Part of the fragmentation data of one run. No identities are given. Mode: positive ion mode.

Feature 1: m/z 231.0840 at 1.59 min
Masse 231.084 Int. 100
Masse 131.005 Int. 9
Masse 147.068 Int. 9
Masse 81.069 Int. 8
Masse 163.052 Int. 7
Masse 213.166 Int. 7
Masse 145.042 Int. 7
Masse 179.060 Int. 6
Masse 108.089 Int. 5
Masse 163.939 Int. 4
Masse 172.941 Int. 4

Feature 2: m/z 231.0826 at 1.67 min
Masse 231.084 Int. 100
Masse 188.999 Int. 14
Masse 177.979 Int. 12
Masse 83.048 Int. 11
Masse 154.990 Int. 10
Masse 186.940 Int. 9
Masse 207.000 Int. 9
Masse 116.988 Int. 9
Masse 177.090 Int. 8
Masse 199.033 Int. 8
Masse 191.053 Int. 7
Masse 204.003 Int. 7
Masse 140.985 Int. 5
Masse 88.953 Int. 5

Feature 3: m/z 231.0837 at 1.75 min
Masse 231.081 Int. 100
Masse 87.044 Int. 24
Masse 153.019 Int. 17
Masse 213.163 Int. 15
Masse 148.027 Int. 14
Masse 111.074 Int. 12
Masse 135.080 Int. 12
Masse 179.006 Int. 8

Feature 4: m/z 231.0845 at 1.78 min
Masse 231.082 Int. 100
Masse 137.013 Int. 12
Masse 195.138 Int. 12
Masse 131.087 Int. 11
Masse 210.028 Int. 10
Masse 190.023 Int. 9
Masse 206.134 Int. 9
Masse 221.944 Int. 9
Masse 213.149 Int. 9
Masse 116.971 Int. 8
Masse 203.940 Int. 8
Masse 140.152 Int. 7
Masse 84.961 Int. 7
Masse 209.030 Int. 6

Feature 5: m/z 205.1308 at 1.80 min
Masse 205.129 Int. 100
Masse 181.958 Int. 12
Masse 137.015 Int. 12
Masse 143.070 Int. 11
Masse 186.963 Int. 9
Masse 144.090 Int. 9
Masse 178.123 Int. 9
Masse 176.999 Int. 8
Masse 118.962 Int. 8
Masse 188.109 Int. 8
Masse 102.057 Int. 8
Masse 150.997 Int. 8
Masse 181.010 Int. 8
Masse 196.128 Int. 8

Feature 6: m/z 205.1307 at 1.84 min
Masse 205.129 Int. 100
Masse 136.953 Int. 16
Masse 176.127 Int. 13
Masse 113.136 Int. 11
Masse 137.014 Int. 11
Masse 159.107 Int. 11
Masse 178.120 Int. 10
Masse 167.982 Int. 10
Masse 85.101 Int. 8
Masse 141.087 Int. 8
Masse 145.102 Int. 8
Masse 196.125 Int. 6

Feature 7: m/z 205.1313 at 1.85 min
Masse 205.128 Int. 100
Masse 178.118 Int. 15
Masse 145.043 Int. 14
Masse 74.953 Int. 12
Masse 185.925 Int. 10
Masse 152.980 Int. 8
Masse 178.994 Int. 8
Masse 117.970 Int. 8
Masse 196.131 Int. 8
Masse 137.974 Int. 7
Masse 180.984 Int. 6
Masse 179.140 Int. 5
Masse 193.133 Int. 3

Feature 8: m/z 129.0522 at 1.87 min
Masse 129.049 Int. 100
Masse 127.033 Int. 17
Masse 111.041 Int. 10
Masse 111.079 Int. 5

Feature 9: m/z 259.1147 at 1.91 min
Masse 259.115 Int. 100
Masse 126.067 Int. 5
Masse 177.032 Int. 4
Masse 237.951 Int. 4
Masse 241.032 Int. 3
Masse 85.099 Int. 3
Masse 141.138 Int. 3
Masse 171.137 Int. 3
Masse 226.938 Int. 3
Masse 230.248 Int. 3
Masse 240.089 Int. 3
Masse 203.098 Int. 3
Masse 217.987 Int. 3
Masse 83.087 Int. 2

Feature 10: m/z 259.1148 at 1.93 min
Masse 259.117 Int. 100
Masse 87.044 Int. 7
Masse 219.212 Int. 6
Masse 257.113 Int. 6
Masse 251.018 Int. 6
Masse 179.998 Int. 5
Masse 163.034 Int. 5
Masse 203.149 Int. 5
Masse 181.029 Int. 4
Masse 142.954 Int. 4
Masse 196.952 Int. 4
Masse 165.135 Int. 4
Masse 205.196 Int. 4
Masse 141.034 Int. 3

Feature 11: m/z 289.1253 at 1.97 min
Masse 289.126 Int. 100
Masse 227.201 Int. 72
Masse 287.104 Int. 24
Masse 140.072 Int. 13
Masse 203.032 Int. 13
Masse 219.057 Int. 12
Masse 249.945 Int. 12
Masse 275.941 Int. 12
Masse 85.099 Int. 11
Masse 156.017 Int. 11
Masse 264.912 Int. 11
Masse 287.181 Int. 11
Masse 265.138 Int. 10
Masse 183.174 Int. 10

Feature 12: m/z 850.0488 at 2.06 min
Masse 807.996 Int. 100
Masse 245.938 Int. 18
Masse 675.978 Int. 15
Masse 808.996 Int. 14
Masse 246.923 Int. 14
Masse 850.056 Int. 12
Masse 175.986 Int. 8
Masse 543.944 Int. 7
Masse 431.953 Int. 7
Masse 173.076 Int. 7
Masse 185.948 Int. 6
Masse 173.991 Int. 5
Masse 693.993 Int. 5
Masse 248.920 Int. 5

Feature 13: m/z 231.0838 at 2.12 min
Masse 231.083 Int. 100
Masse 208.136 Int. 11
Masse 212.958 Int. 11
Masse 83.086 Int. 10
Masse 188.118 Int. 9
Masse 215.091 Int. 8
Masse 124.991 Int. 8
Masse 207.929 Int. 7
Masse 221.028 Int. 7
Masse 160.058 Int. 6
Masse 209.032 Int. 6
Masse 194.926 Int. 6
Masse 87.045 Int. 5
Masse 121.063 Int. 5

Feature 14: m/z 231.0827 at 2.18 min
Masse 231.084 Int. 100
Masse 212.955 Int. 20
Masse 86.103 Int. 18
Masse 210.125 Int. 17
Masse 213.151 Int. 15
Masse 126.053 Int. 13
Masse 161.812 Int. 12
Masse 180.095 Int. 11
Masse 181.034 Int. 11
Masse 187.093 Int. 9
Masse 120.981 Int. 5

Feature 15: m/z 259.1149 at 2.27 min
Masse 259.112 Int. 100
Masse 215.039 Int. 4
Masse 119.084 Int. 4
Masse 83.084 Int. 4
Masse 234.945 Int. 4
Masse 225.064 Int. 4
Masse 165.132 Int. 3
Masse 236.001 Int. 3
Masse 173.002 Int. 3
Masse 190.004 Int. 3
Masse 185.150 Int. 3
Masse 207.179 Int. 3
Masse 239.993 Int. 3
Masse 163.026 Int. 3

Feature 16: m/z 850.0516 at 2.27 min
Masse 808.000 Int. 100
Masse 809.009 Int. 15
Masse 245.938 Int. 11
Masse 850.044 Int. 9
Masse 319.941 Int. 8
Masse 675.976 Int. 7
Masse 247.936 Int. 6
Masse 212.913 Int. 4
Masse 266.927 Int. 4
Masse 256.968 Int. 4

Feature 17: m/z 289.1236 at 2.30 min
Masse 289.123 Int. 100
Masse 227.208 Int. 48
Masse 287.110 Int. 23
Masse 156.880 Int. 22
Masse 285.275 Int. 18
Masse 142.066 Int. 15
Masse 216.947 Int. 14
Masse 287.184 Int. 14
Masse 160.936 Int. 13
Masse 211.040 Int. 13
Masse 230.009 Int. 13
Masse 199.170 Int. 13
Masse 183.953 Int. 12
Masse 87.044 Int. 10

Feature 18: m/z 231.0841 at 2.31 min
Masse 231.084 Int. 100
Masse 185.115 Int. 13
Masse 139.038 Int. 11
Masse 197.011 Int. 11
Masse 149.048 Int. 10
Masse 213.144 Int. 9
Masse 229.110 Int. 9
Masse 155.142 Int. 9
Masse 229.233 Int. 9
Masse 135.967 Int. 8
Masse 214.144 Int. 6
Masse 150.067 Int. 6
Masse 190.006 Int. 6
Masse 101.022 Int. 6

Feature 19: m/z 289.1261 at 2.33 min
Masse 289.125 Int. 100
Masse 227.198 Int. 53
Masse 228.209 Int. 26
Masse 287.105 Int. 23
Masse 169.130 Int. 22
Masse 95.077 Int. 14
Masse 231.211 Int. 13
Masse 123.114 Int. 12
Masse 287.150 Int. 12
Masse 262.039 Int. 12
Masse 232.092 Int. 10
Masse 261.291 Int. 10
Masse 87.043 Int. 10
Masse 214.951 Int. 10

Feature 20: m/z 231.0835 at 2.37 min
Masse 231.080 Int. 100
Masse 212.181 Int. 13
Masse 229.093 Int. 11
Masse 149.080 Int. 10
Masse 81.069 Int. 9
Masse 163.038 Int. 9
Masse 154.055 Int. 8
Masse 202.203 Int. 8
Masse 131.986 Int. 8
Masse 181.035 Int. 8
Masse 209.036 Int. 7
Masse 177.168 Int. 7
Masse 163.125 Int. 6
Masse 84.959 Int. 6

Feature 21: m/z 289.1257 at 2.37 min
Masse 289.123 Int. 100
Masse 227.198 Int. 33
Masse 287.106 Int. 26
Masse 130.975 Int. 13
Masse 248.004 Int. 13
Masse 183.027 Int. 12
Masse 175.144 Int. 11
Masse 287.185 Int. 10
Masse 129.055 Int. 10
Masse 102.093 Int. 9
Masse 211.066 Int. 9
Masse 228.203 Int. 9
Masse 143.098 Int. 9
Masse 227.165 Int. 8

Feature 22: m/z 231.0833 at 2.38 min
Masse 231.082 Int. 100
Masse 145.071 Int. 17
Masse 116.081 Int. 15
Masse 196.118 Int. 12
Masse 214.988 Int. 9
Masse 179.972 Int. 8
Masse 185.079 Int. 7
Masse 95.087 Int. 7
Masse 161.010 Int. 6

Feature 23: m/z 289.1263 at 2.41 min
Masse 289.126 Int. 100
Masse 287.109 Int. 43
Masse 287.082 Int. 16
Masse 227.198 Int. 16
Masse 95.083 Int. 15
Masse 272.146 Int. 12
Masse 203.019 Int. 11
Masse 287.195 Int. 11
Masse 87.042 Int. 10
Masse 287.181 Int. 10
Masse 239.113 Int. 10
Masse 113.134 Int. 9
Masse 100.047 Int. 9
Masse 118.922 Int. 8

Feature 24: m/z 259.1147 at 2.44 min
Masse 259.114 Int. 100
Masse 241.152 Int. 4
Masse 236.007 Int. 3
Masse 104.109 Int. 3
Masse 129.057 Int. 3
Masse 177.048 Int. 3
Masse 141.119 Int. 3
Masse 205.112 Int. 3
Masse 216.994 Int. 3
Masse 120.970 Int. 2
Masse 231.016 Int. 2
Masse 90.060 Int. 2
Masse 88.112 Int. 2
Masse 89.060 Int. 2

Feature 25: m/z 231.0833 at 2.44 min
Masse 231.084 Int. 100
Masse 226.963 Int. 17
Masse 93.062 Int. 13
Masse 132.997 Int. 12
Masse 213.105 Int. 12
Masse 212.170 Int. 9
Masse 180.984 Int. 9
Masse 217.072 Int. 8

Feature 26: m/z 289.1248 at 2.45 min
Masse 289.126 Int. 100
Masse 227.197 Int. 50
Masse 287.109 Int. 15
Masse 154.945 Int. 15
Masse 135.118 Int. 13
Masse 243.103 Int. 12
Masse 81.069 Int. 11
Masse 132.998 Int. 11
Masse 215.046 Int. 11
Masse 254.186 Int. 10
Masse 121.969 Int. 9
Masse 273.974 Int. 9
Masse 204.979 Int. 9
Masse 190.987 Int. 8

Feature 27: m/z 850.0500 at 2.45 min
Masse 808.000 Int. 100
Masse 850.038 Int. 15
Masse 245.936 Int. 15
Masse 675.993 Int. 15
Masse 809.026 Int. 14
Masse 543.961 Int. 11
Masse 248.915 Int. 6
Masse 655.993 Int. 5
Masse 694.016 Int. 5
Masse 563.962 Int. 5
Masse 583.965 Int. 5
Masse 243.938 Int. 4
Masse 459.969 Int. 4

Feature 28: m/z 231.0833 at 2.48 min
Masse 231.080 Int. 100
Masse 116.986 Int. 20
Masse 205.945 Int. 17
Masse 158.033 Int. 16
Masse 213.206 Int. 16
Masse 207.968 Int. 14
Masse 142.988 Int. 12
Masse 119.003 Int. 11
Masse 210.058 Int. 10

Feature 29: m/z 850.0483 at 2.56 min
Masse 808.000 Int. 100
Masse 808.999 Int. 13
Masse 543.954 Int. 12
Masse 850.050 Int. 11
Masse 248.915 Int. 8
Masse 676.006 Int. 8
Masse 563.969 Int. 7
Masse 175.990 Int. 6
Masse 299.917 Int. 6
Masse 245.937 Int. 6
Masse 675.972 Int. 6
Masse 246.922 Int. 5
Masse 695.994 Int. 5
Masse 183.949 Int. 5

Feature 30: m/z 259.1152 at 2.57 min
Masse 259.113 Int. 100
Masse 213.073 Int. 5
Masse 257.094 Int. 3
Masse 251.116 Int. 3
Masse 129.055 Int. 3
Masse 199.184 Int. 3
Masse 81.068 Int. 3
Masse 93.070 Int. 3
Masse 240.151 Int. 3
Masse 115.054 Int. 2
Masse 173.044 Int. 2
Masse 134.045 Int. 2
Masse 165.014 Int. 2
Masse 252.947 Int. 2

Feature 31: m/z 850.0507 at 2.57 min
Masse 808.000 Int. 100
Masse 809.006 Int. 18
Masse 563.956 Int. 12
Masse 850.043 Int. 12
Masse 245.935 Int. 9
Masse 675.972 Int. 7
Masse 212.915 Int. 6
Masse 247.934 Int. 5
Masse 655.952 Int. 5
Masse 339.938 Int. 5
Masse 359.943 Int. 5
Masse 462.006 Int. 5
Masse 155.982 Int. 4
Masse 695.986 Int. 4

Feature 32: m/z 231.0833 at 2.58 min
Masse 231.081 Int. 100
Masse 133.973 Int. 15
Masse 125.099 Int. 11
Masse 225.864 Int. 9
Masse 147.120 Int. 9
Masse 213.091 Int. 9
Masse 113.081 Int. 8
Masse 213.159 Int. 8
Masse 229.067 Int. 7
Masse 195.134 Int. 7
Masse 195.860 Int. 5

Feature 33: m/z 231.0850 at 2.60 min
Masse 231.082 Int. 100
Masse 203.022 Int. 11
Masse 116.003 Int. 10
Masse 207.952 Int. 9
Masse 197.015 Int. 9
Masse 126.043 Int. 8
Masse 207.970 Int. 8
Masse 109.102 Int. 7
Masse 212.162 Int. 7
Masse 184.919 Int. 7
Masse 149.080 Int. 6
Masse 97.988 Int. 6
Masse 157.086 Int. 6
Masse 176.149 Int. 6

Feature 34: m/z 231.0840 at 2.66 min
Masse 231.082 Int. 100
Masse 171.129 Int. 16
Masse 191.022 Int. 16
Masse 167.039 Int. 13
Masse 164.032 Int. 12
Masse 87.045 Int. 11
Masse 103.020 Int. 11
Masse 158.030 Int. 9
Masse 202.211 Int. 9
Masse 110.106 Int. 9

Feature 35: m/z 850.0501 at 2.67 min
Masse 808.000 Int. 100
Masse 850.050 Int. 15
Masse 675.979 Int. 14
Masse 809.001 Int. 11
Masse 245.936 Int. 11
Masse 246.918 Int. 6
Masse 655.988 Int. 5
Masse 243.943 Int. 5
Masse 234.963 Int. 4
Masse 523.955 Int. 4
Masse 299.922 Int. 4
Masse 656.984 Int. 4

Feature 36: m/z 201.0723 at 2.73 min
Masse 201.072 Int. 100
Masse 146.959 Int. 7
Masse 113.097 Int. 6
Masse 84.080 Int. 5
Masse 180.077 Int. 5
Masse 168.053 Int. 5
Masse 186.118 Int. 5
Masse 85.063 Int. 5
Masse 98.976 Int. 5
Masse 170.063 Int. 5
Masse 109.102 Int. 4
Masse 149.009 Int. 4
Masse 89.059 Int. 4
Masse 153.959 Int. 4

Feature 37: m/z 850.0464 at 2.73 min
Masse 808.002 Int. 100
Masse 675.973 Int. 24
Masse 809.006 Int. 22
Masse 245.937 Int. 17
Masse 248.912 Int. 10
Masse 246.925 Int. 9
Masse 317.936 Int. 5
Masse 131.085 Int. 5
Masse 432.933 Int. 4
Masse 570.344 Int. 4
Masse 81.034 Int. 4
Masse 185.952 Int. 4
Masse 247.929 Int. 4
Masse 316.192 Int. 4

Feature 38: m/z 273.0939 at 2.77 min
Masse 273.094 Int. 100
Masse 220.979 Int. 20
Masse 124.087 Int. 18
Masse 137.138 Int. 17
Masse 111.085 Int. 15
Masse 155.985 Int. 15
Masse 136.118 Int. 14
Masse 151.111 Int. 14
Masse 254.239 Int. 14
Masse 115.078 Int. 13
Masse 165.044 Int. 13
Masse 252.127 Int. 13
Masse 270.023 Int. 13
Masse 86.102 Int. 12

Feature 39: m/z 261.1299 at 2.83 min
Masse 261.131 Int. 100
Masse 259.113 Int. 15
Masse 147.111 Int. 6
Masse 213.164 Int. 6
Masse 162.140 Int. 6
Masse 127.103 Int. 5
Masse 163.024 Int. 5
Masse 179.143 Int. 5

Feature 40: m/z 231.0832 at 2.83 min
Masse 231.084 Int. 100
Masse 229.103 Int. 18
Masse 169.065 Int. 15
Masse 187.120 Int. 13
Masse 121.099 Int. 11
Masse 176.975 Int. 9
Masse 85.100 Int. 9
Masse 167.158 Int. 9
Masse 162.981 Int. 8
Masse 202.046 Int. 8
Masse 171.137 Int. 4

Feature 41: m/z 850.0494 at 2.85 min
Masse 808.002 Int. 100
Masse 850.047 Int. 21
Masse 809.004 Int. 17
Masse 675.972 Int. 13
Masse 243.940 Int. 6
Masse 107.084 Int. 5
Masse 245.936 Int. 5
Masse 451.950 Int. 4
Masse 359.931 Int. 4
Masse 431.938 Int. 4
Masse 583.971 Int. 4
Masse 817.354 Int. 4
Masse 175.035 Int. 4
Masse 523.967 Int. 4

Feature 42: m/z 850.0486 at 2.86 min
Masse 807.999 Int. 100
Masse 245.937 Int. 18
Masse 809.003 Int. 17
Masse 675.979 Int. 16
Masse 850.043 Int. 11
Masse 543.960 Int. 9
Masse 246.920 Int. 8
Masse 348.972 Int. 8
Masse 248.916 Int. 6
Masse 233.975 Int. 5
Masse 655.979 Int. 5
Masse 339.939 Int. 5
Masse 807.892 Int. 5
Masse 243.932 Int. 5

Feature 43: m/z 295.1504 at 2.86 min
Masse 295.155 Int. 100
Masse 171.136 Int. 31
Masse 285.935 Int. 24
Masse 259.117 Int. 21
Masse 293.203 Int. 21
Masse 109.101 Int. 19
Masse 275.208 Int. 19
Masse 86.096 Int. 18
Masse 209.108 Int. 18
Masse 200.919 Int. 17
Masse 146.111 Int. 17
Masse 233.126 Int. 14
Masse 236.128 Int. 14
Masse 275.116 Int. 14

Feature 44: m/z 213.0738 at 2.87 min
Masse 213.074 Int. 100
Masse 195.122 Int. 68
Masse 89.060 Int. 54
Masse 133.087 Int. 21
Masse 177.169 Int. 7
Masse 209.087 Int. 7
Masse 196.130 Int. 7
Masse 95.087 Int. 6
Masse 195.092 Int. 6
Masse 106.061 Int. 5
Masse 153.122 Int. 5
Masse 196.173 Int. 5
Masse 109.100 Int. 5
Masse 179.110 Int. 5

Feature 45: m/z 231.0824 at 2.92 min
Masse 231.084 Int. 100
Masse 97.990 Int. 15
Masse 204.122 Int. 14
Masse 171.138 Int. 10
Masse 185.081 Int. 9
Masse 191.103 Int. 8
Masse 161.016 Int. 8
Masse 215.120 Int. 6

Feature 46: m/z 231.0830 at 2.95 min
Masse 231.085 Int. 100
Masse 171.137 Int. 10
Masse 113.073 Int. 8
Masse 167.065 Int. 8
Masse 131.955 Int. 7
Masse 103.054 Int. 6
Masse 175.024 Int. 5
Masse 182.032 Int. 5

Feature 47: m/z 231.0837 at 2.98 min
Masse 231.087 Int. 100
Masse 168.992 Int. 15
Masse 144.955 Int. 15
Masse 110.102 Int. 14
Masse 100.108 Int. 11
Masse 170.026 Int. 11
Masse 111.044 Int. 10
Masse 180.796 Int. 9
Masse 212.162 Int. 9
Masse 189.010 Int. 9
Masse 212.198 Int. 8
Masse 155.019 Int. 7
Masse 177.166 Int. 4

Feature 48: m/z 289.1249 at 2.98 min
Masse 289.122 Int. 100
Masse 249.096 Int. 23
Masse 175.011 Int. 20
Masse 213.078 Int. 18
Masse 121.961 Int. 17
Masse 227.145 Int. 17
Masse 227.203 Int. 17
Masse 95.084 Int. 16
Masse 173.011 Int. 16
Masse 287.145 Int. 16
Masse 188.150 Int. 16
Masse 169.065 Int. 15
Masse 214.995 Int. 15
Masse 287.108 Int. 15

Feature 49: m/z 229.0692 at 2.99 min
Masse 229.068 Int. 100
Masse 83.088 Int. 12
Masse 217.073 Int. 11
Masse 204.967 Int. 9
Masse 97.102 Int. 9
Masse 109.100 Int. 9
Masse 123.027 Int. 7
Masse 153.052 Int. 7
Masse 177.007 Int. 7
Masse 131.085 Int. 7
Masse 227.201 Int. 7
Masse 202.219 Int. 7
Masse 158.105 Int. 6
Masse 142.961 Int. 6

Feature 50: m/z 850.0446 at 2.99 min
Masse 807.999 Int. 100
Masse 675.987 Int. 15
Masse 245.940 Int. 15
Masse 809.009 Int. 11
Masse 563.963 Int. 10
Masse 246.925 Int. 7
Masse 175.986 Int. 6
Masse 431.947 Int. 6
Masse 850.040 Int. 6
Masse 809.063 Int. 5
Masse 263.949 Int. 5
Masse 430.987 Int. 5
Masse 299.927 Int. 5
Masse 153.095 Int. 5

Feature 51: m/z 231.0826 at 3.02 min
Masse 231.085 Int. 100
Masse 97.067 Int. 11
Masse 87.046 Int. 10
Masse 175.001 Int. 10
Masse 158.990 Int. 10
Masse 189.039 Int. 9
Masse 141.067 Int. 9
Masse 177.089 Int. 8
Masse 131.070 Int. 8
Masse 171.139 Int. 8
Masse 213.124 Int. 8
Masse 155.065 Int. 6
Masse 229.107 Int. 6

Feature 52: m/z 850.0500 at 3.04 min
Masse 807.999 Int. 100
Masse 675.978 Int. 19
Masse 245.937 Int. 17
Masse 809.015 Int. 15
Masse 246.918 Int. 9
Masse 185.947 Int. 7
Masse 227.927 Int. 6
Masse 563.957 Int. 5
Masse 319.931 Int. 5
Masse 543.963 Int. 5
Masse 248.921 Int. 5
Masse 226.918 Int. 4
Masse 807.915 Int. 4
Masse 172.000 Int. 4

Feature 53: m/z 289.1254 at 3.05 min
Masse 289.122 Int. 100
Masse 227.201 Int. 33
Masse 149.130 Int. 10
Masse 287.120 Int. 9
Masse 139.070 Int. 8
Masse 211.119 Int. 7
Masse 259.080 Int. 7
Masse 81.072 Int. 6
Masse 141.091 Int. 6
Masse 262.161 Int. 6
Masse 287.153 Int. 6
Masse 267.042 Int. 5
Masse 181.071 Int. 5
Masse 87.044 Int. 5

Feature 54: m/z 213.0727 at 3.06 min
Masse 213.073 Int. 100
Masse 195.122 Int. 37
Masse 133.090 Int. 24
Masse 89.059 Int. 15
Masse 151.091 Int. 15
Masse 196.128 Int. 11
Masse 93.010 Int. 7
Masse 176.111 Int. 7
Masse 153.131 Int. 6
Masse 189.096 Int. 5
Masse 194.784 Int. 4
Masse 207.054 Int. 4
Masse 134.084 Int. 3

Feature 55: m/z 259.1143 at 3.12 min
Masse 259.114 Int. 100
Masse 213.049 Int. 5
Masse 125.037 Int. 3
Masse 235.003 Int. 3
Masse 234.944 Int. 3
Masse 240.161 Int. 3
Masse 225.029 Int. 3
Masse 147.062 Int. 2
Masse 218.971 Int. 2
Masse 84.043 Int. 2
Masse 242.951 Int. 2
Masse 119.003 Int. 2
Masse 93.071 Int. 2
Masse 223.059 Int. 2

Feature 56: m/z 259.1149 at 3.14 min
Masse 259.115 Int. 100
Masse 257.102 Int. 4
Masse 209.209 Int. 3
Masse 87.049 Int. 3
Masse 148.975 Int. 2
Masse 163.023 Int. 2
Masse 239.225 Int. 2
Masse 197.192 Int. 2
Masse 216.071 Int. 2
Masse 219.942 Int. 2
Masse 186.082 Int. 2
Masse 213.074 Int. 2
Masse 103.076 Int. 2
Masse 137.994 Int. 2

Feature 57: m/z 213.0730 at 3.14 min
Masse 213.074 Int. 100
Masse 195.121 Int. 77
Masse 89.060 Int. 25
Masse 133.084 Int. 23
Masse 196.123 Int. 12
Masse 196.930 Int. 10
Masse 177.109 Int. 8
Masse 84.960 Int. 7
Masse 185.104 Int. 6
Masse 153.095 Int. 6
Masse 113.131 Int. 5
Masse 138.964 Int. 5
Masse 149.939 Int. 4
Masse 172.081 Int. 4

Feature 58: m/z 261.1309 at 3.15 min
Masse 261.129 Int. 100
Masse 234.048 Int. 4
Masse 183.081 Int. 3
Masse 183.040 Int. 3
Masse 215.091 Int. 3
Masse 112.048 Int. 3
Masse 192.062 Int. 2
Masse 259.118 Int. 2
Masse 259.168 Int. 2
Masse 211.007 Int. 2
Masse 201.013 Int. 1

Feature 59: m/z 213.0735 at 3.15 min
Masse 213.074 Int. 100
Masse 133.085 Int. 39
Masse 195.124 Int. 32
Masse 89.058 Int. 24
Masse 111.042 Int. 8
Masse 187.014 Int. 8
Masse 196.117 Int. 7
Masse 95.086 Int. 6
Masse 159.108 Int. 6
Masse 84.960 Int. 6
Masse 112.072 Int. 6
Masse 133.016 Int. 5
Masse 151.090 Int. 5
Masse 178.987 Int. 5

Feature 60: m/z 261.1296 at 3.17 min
Masse 261.129 Int. 100
Masse 259.120 Int. 12
Masse 226.173 Int. 9
Masse 199.169 Int. 6
Masse 192.988 Int. 5
Masse 185.033 Int. 5
Masse 123.118 Int. 4
Masse 223.045 Int. 4
Masse 242.168 Int. 4
Masse 169.038 Int. 4
Masse 236.004 Int. 4
Masse 220.929 Int. 3
Masse 197.125 Int. 3
Masse 159.076 Int. 3

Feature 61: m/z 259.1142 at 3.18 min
Masse 259.114 Int. 100
Masse 223.173 Int. 5
Masse 76.080 Int. 3
Masse 109.107 Int. 2
Masse 169.107 Int. 2
Masse 235.077 Int. 2
Masse 87.042 Int. 2
Masse 215.025 Int. 2
Masse 95.084 Int. 2
Masse 238.076 Int. 2
Masse 169.148 Int. 2
Masse 230.120 Int. 2

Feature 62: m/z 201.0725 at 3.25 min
Masse 201.073 Int. 100
Masse 133.101 Int. 3
Masse 156.983 Int. 3
Masse 170.130 Int. 2
Masse 182.963 Int. 2
Masse 102.088 Int. 2
Masse 125.094 Int. 2
Masse 174.188 Int. 2
Masse 114.975 Int. 2
Masse 149.060 Int. 2
Masse 141.989 Int. 1
Masse 184.204 Int. 1
Masse 146.107 Int. 1
Masse 176.985 Int. 1

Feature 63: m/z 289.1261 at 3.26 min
Masse 287.105 Int. 100
Masse 227.208 Int. 76
Masse 155.017 Int. 41
Masse 191.058 Int. 35
Masse 219.050 Int. 35
Masse 111.078 Int. 33
Masse 287.169 Int. 33
Masse 95.083 Int. 30
Masse 267.005 Int. 26
Masse 195.124 Int. 24
Masse 141.068 Int. 21
Masse 177.002 Int. 20
Masse 225.152 Int. 19
Masse 201.184 Int. 16

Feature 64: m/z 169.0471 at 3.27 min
Masse 151.099 Int. 100
Masse 169.048 Int. 61
Masse 89.058 Int. 20
Masse 133.090 Int. 11
Masse 137.130 Int. 11
Masse 95.086 Int. 8

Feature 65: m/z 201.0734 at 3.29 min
Masse 201.073 Int. 100
Masse 159.145 Int. 11
Masse 155.062 Int. 9
Masse 81.072 Int. 9
Masse 87.032 Int. 8
Masse 132.967 Int. 8
Masse 131.099 Int. 8
Masse 119.084 Int. 7
Masse 176.974 Int. 6
Masse 141.089 Int. 6
Masse 78.995 Int. 5

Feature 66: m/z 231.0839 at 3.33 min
Masse 231.085 Int. 100
Masse 149.082 Int. 15
Masse 115.061 Int. 13
Masse 170.915 Int. 12
Masse 159.083 Int. 11
Masse 171.141 Int. 10
Masse 214.085 Int. 9
Masse 171.117 Int. 9
Masse 159.116 Int. 8
Masse 209.038 Int. 8
Masse 86.060 Int. 7
Masse 155.105 Int. 7

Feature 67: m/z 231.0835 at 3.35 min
Masse 231.084 Int. 100
Masse 196.134 Int. 16
Masse 185.087 Int. 15
Masse 199.959 Int. 10
Masse 173.074 Int. 9
Masse 87.043 Int. 9
Masse 188.928 Int. 8

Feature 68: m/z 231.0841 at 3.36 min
Masse 231.083 Int. 100
Masse 149.007 Int. 9
Masse 142.033 Int. 7
Masse 177.010 Int. 7
Masse 187.092 Int. 7
Masse 159.035 Int. 7
Masse 103.072 Int. 7
Masse 107.055 Int. 6

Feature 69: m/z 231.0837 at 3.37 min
Masse 231.085 Int. 100
Masse 206.979 Int. 8
Masse 191.091 Int. 7
Masse 218.130 Int. 7
Masse 211.023 Int. 7
Masse 99.046 Int. 7
Masse 172.990 Int. 6
Masse 229.139 Int. 6
Masse 173.987 Int. 5
Masse 185.075 Int. 5
Masse 167.973 Int. 5
Masse 202.082 Int. 4

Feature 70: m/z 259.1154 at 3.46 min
Masse 259.116 Int. 100
Masse 148.970 Int. 3
Masse 240.239 Int. 3
Masse 236.887 Int. 3
Masse 81.070 Int. 3
Masse 212.052 Int. 3
Masse 87.046 Int. 3
Masse 207.048 Int. 2
Masse 179.140 Int. 2
Masse 213.057 Int. 2
Masse 257.101 Int. 2
Masse 225.035 Int. 2
Masse 103.078 Int. 2
Masse 207.137 Int. 2

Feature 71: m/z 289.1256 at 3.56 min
Masse 289.128 Int. 100
Masse 227.197 Int. 21
Masse 287.110 Int. 17
Masse 228.206 Int. 13
Masse 143.094 Int. 10
Masse 133.959 Int. 9
Masse 159.118 Int. 8
Masse 117.045 Int. 8
Masse 189.155 Int. 8
Masse 253.813 Int. 8
Masse 243.079 Int. 8
Masse 276.015 Int. 8
Masse 89.058 Int. 7
Masse 270.210 Int. 7

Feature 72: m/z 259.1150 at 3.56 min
Masse 259.114 Int. 100
Masse 240.268 Int. 4
Masse 121.103 Int. 3
Masse 161.136 Int. 3
Masse 99.084 Int. 3
Masse 154.120 Int. 2
Masse 81.071 Int. 2
Masse 213.077 Int. 2
Masse 108.975 Int. 2
Masse 241.211 Int. 2
Masse 145.019 Int. 1
Masse 256.896 Int. 1
Masse 257.095 Int. 1

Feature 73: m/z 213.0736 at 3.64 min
Masse 213.072 Int. 100
Masse 195.122 Int. 39
Masse 196.124 Int. 16
Masse 177.113 Int. 16
Masse 155.942 Int. 11
Masse 151.087 Int. 10
Masse 159.124 Int. 9
Masse 84.962 Int. 9
Masse 107.918 Int. 9
Masse 133.083 Int. 8
Masse 141.002 Int. 6
Masse 170.051 Int. 6
Masse 90.064 Int. 6
Masse 154.017 Int. 6

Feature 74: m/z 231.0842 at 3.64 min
Masse 231.082 Int. 100
Masse 79.054 Int. 8
Masse 83.085 Int. 7
Masse 183.970 Int. 5
Masse 191.105 Int. 4

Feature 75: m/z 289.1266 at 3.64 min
Masse 289.124 Int. 100
Masse 227.194 Int. 24
Masse 287.110 Int. 20
Masse 125.066 Int. 11
Masse 203.114 Int. 11
Masse 228.203 Int. 11
Masse 287.152 Int. 9
Masse 121.967 Int. 8
Masse 246.041 Int. 8
Masse 270.199 Int. 8
Masse 183.907 Int. 7
Masse 188.920 Int. 7
Masse 222.045 Int. 7
Masse 240.048 Int. 7

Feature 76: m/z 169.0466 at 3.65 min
Masse 151.097 Int. 100
Masse 169.048 Int. 73
Masse 109.103 Int. 9
Masse 133.087 Int. 8
Masse 111.119 Int. 7
Masse 126.042 Int. 7
Masse 139.005 Int. 7
Masse 113.958 Int. 5
Masse 166.028 Int. 5

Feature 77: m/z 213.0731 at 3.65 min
Masse 213.073 Int. 100
Masse 195.124 Int. 30
Masse 196.132 Int. 11
Masse 89.058 Int. 8
Masse 153.954 Int. 7
Masse 99.987 Int. 7
Masse 133.089 Int. 7
Masse 93.069 Int. 7
Masse 110.070 Int. 7
Masse 149.130 Int. 6
Masse 185.026 Int. 5
Masse 155.104 Int. 5
Masse 203.021 Int. 5
Masse 81.033 Int. 5

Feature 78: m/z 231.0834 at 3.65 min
Masse 231.085 Int. 100
Masse 97.016 Int. 15
Masse 196.129 Int. 14
Masse 146.063 Int. 11
Masse 171.103 Int. 9
Masse 229.014 Int. 9
Masse 133.975 Int. 8
Masse 205.040 Int. 8
Masse 205.018 Int. 8
Masse 126.979 Int. 4
Masse 151.136 Int. 3
Masse 191.021 Int. 3

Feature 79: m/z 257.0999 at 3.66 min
Masse 257.100 Int. 100
Masse 239.144 Int. 23
Masse 133.081 Int. 16
Masse 240.268 Int. 13
Masse 190.973 Int. 10
Masse 139.077 Int. 9
Masse 196.138 Int. 9
Masse 103.075 Int. 8
Masse 215.060 Int. 7
Masse 145.055 Int. 7
Masse 232.937 Int. 7
Masse 203.112 Int. 6
Masse 165.043 Int. 6
Masse 195.122 Int. 6

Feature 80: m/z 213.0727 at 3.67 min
Masse 213.073 Int. 100
Masse 195.123 Int. 49
Masse 133.084 Int. 15
Masse 139.024 Int. 7
Masse 89.059 Int. 7
Masse 140.041 Int. 6
Masse 173.018 Int. 6
Masse 195.170 Int. 5
Masse 177.108 Int. 5
Masse 84.954 Int. 5
Masse 180.922 Int. 4
Masse 197.130 Int. 4
Masse 205.099 Int. 4
Masse 93.069 Int. 4

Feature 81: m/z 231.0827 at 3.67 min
Masse 231.083 Int. 100
Masse 229.055 Int. 13
Masse 124.035 Int. 12
Masse 123.118 Int. 10
Masse 105.033 Int. 10
Masse 113.963 Int. 9
Masse 184.984 Int. 7
Masse 185.079 Int. 7

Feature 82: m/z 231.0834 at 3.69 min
Masse 231.084 Int. 100
Masse 177.170 Int. 11
Masse 171.010 Int. 10
Masse 197.041 Int. 9
Masse 149.135 Int. 9
Masse 125.100 Int. 8
Masse 86.024 Int. 6
Masse 213.082 Int. 4

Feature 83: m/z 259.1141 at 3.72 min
Masse 259.114 Int. 100
Masse 247.020 Int. 5
Masse 107.084 Int. 5
Masse 123.115 Int. 5
Masse 81.072 Int. 4
Masse 257.091 Int. 4
Masse 211.032 Int. 4
Masse 240.272 Int. 4
Masse 151.148 Int. 4
Masse 207.026 Int. 3
Masse 241.267 Int. 3
Masse 229.016 Int. 3
Masse 184.017 Int. 3
Masse 221.147 Int. 3

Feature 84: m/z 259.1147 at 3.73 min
Masse 259.115 Int. 100
Masse 240.264 Int. 6
Masse 238.190 Int. 4
Masse 237.136 Int. 4
Masse 83.086 Int. 3
Masse 100.989 Int. 3
Masse 183.139 Int. 3
Masse 257.139 Int. 3
Masse 199.142 Int. 3
Masse 212.096 Int. 2
Masse 199.169 Int. 2
Masse 256.236 Int. 2
Masse 181.160 Int. 2
Masse 230.245 Int. 2

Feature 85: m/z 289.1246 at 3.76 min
Masse 289.125 Int. 100
Masse 227.199 Int. 21
Masse 287.109 Int. 13
Masse 212.108 Int. 7
Masse 211.097 Int. 6
Masse 247.090 Int. 6
Masse 81.071 Int. 6
Masse 185.144 Int. 6
Masse 253.074 Int. 6
Masse 147.114 Int. 6
Masse 270.157 Int. 5
Masse 95.087 Int. 5
Masse 93.067 Int. 5
Masse 95.016 Int. 5

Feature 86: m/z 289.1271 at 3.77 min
Masse 289.126 Int. 100
Masse 227.200 Int. 22
Masse 156.092 Int. 9
Masse 229.084 Int. 9
Masse 271.222 Int. 8
Masse 139.007 Int. 8
Masse 187.118 Int. 8
Masse 287.110 Int. 8
Masse 153.023 Int. 8
Masse 109.103 Int. 7
Masse 85.067 Int. 7
Masse 88.076 Int. 7
Masse 201.042 Int. 6
Masse 231.033 Int. 6

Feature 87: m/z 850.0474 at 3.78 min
Masse 807.998 Int. 100
Masse 809.002 Int. 21
Masse 850.046 Int. 15
Masse 245.938 Int. 14
Masse 675.980 Int. 13
Masse 319.934 Int. 6
Masse 254.959 Int. 6
Masse 563.958 Int. 5
Masse 320.908 Int. 4
Masse 317.929 Int. 4

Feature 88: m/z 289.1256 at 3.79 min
Masse 289.124 Int. 100
Masse 227.197 Int. 38
Masse 287.105 Int. 31
Masse 126.047 Int. 13
Masse 155.020 Int. 12
Masse 209.039 Int. 12
Masse 253.230 Int. 10
Masse 116.963 Int. 10
Masse 287.190 Int. 10
Masse 247.076 Int. 10
Masse 123.069 Int. 9
Masse 199.004 Int. 9
Masse 141.087 Int. 9
Masse 171.138 Int. 8

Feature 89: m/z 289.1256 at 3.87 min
Masse 289.123 Int. 100
Masse 287.108 Int. 20
Masse 227.201 Int. 18
Masse 149.141 Int. 10
Masse 267.010 Int. 10
Masse 120.971 Int. 9
Masse 94.066 Int. 9
Masse 211.172 Int. 9
Masse 271.165 Int. 8
Masse 171.044 Int. 8
Masse 86.100 Int. 8
Masse 95.087 Int. 8
Masse 134.995 Int. 8
Masse 190.965 Int. 7

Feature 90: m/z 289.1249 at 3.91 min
Masse 289.127 Int. 100
Masse 227.196 Int. 43
Masse 287.109 Int. 26
Masse 272.169 Int. 15
Masse 97.104 Int. 14
Masse 81.072 Int. 11
Masse 156.040 Int. 10
Masse 131.004 Int. 9
Masse 180.992 Int. 9
Masse 100.110 Int. 8
Masse 287.152 Int. 8
Masse 235.204 Int. 8
Masse 168.919 Int. 7
Masse 219.807 Int. 7

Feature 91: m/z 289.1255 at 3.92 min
Masse 289.123 Int. 100
Masse 227.201 Int. 61
Masse 287.108 Int. 36
Masse 242.244 Int. 17
Masse 185.143 Int. 12
Masse 193.034 Int. 11
Masse 130.941 Int. 11
Masse 225.180 Int. 11
Masse 183.167 Int. 10
Masse 230.895 Int. 9
Masse 95.050 Int. 9
Masse 145.048 Int. 9
Masse 287.157 Int. 9
Masse 228.203 Int. 8

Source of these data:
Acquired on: maXis
Run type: blank
Method: RP C18 LC-MS/MS positive, maXis qTOF
Title: AMG 500 antibiotics 09222016
Repository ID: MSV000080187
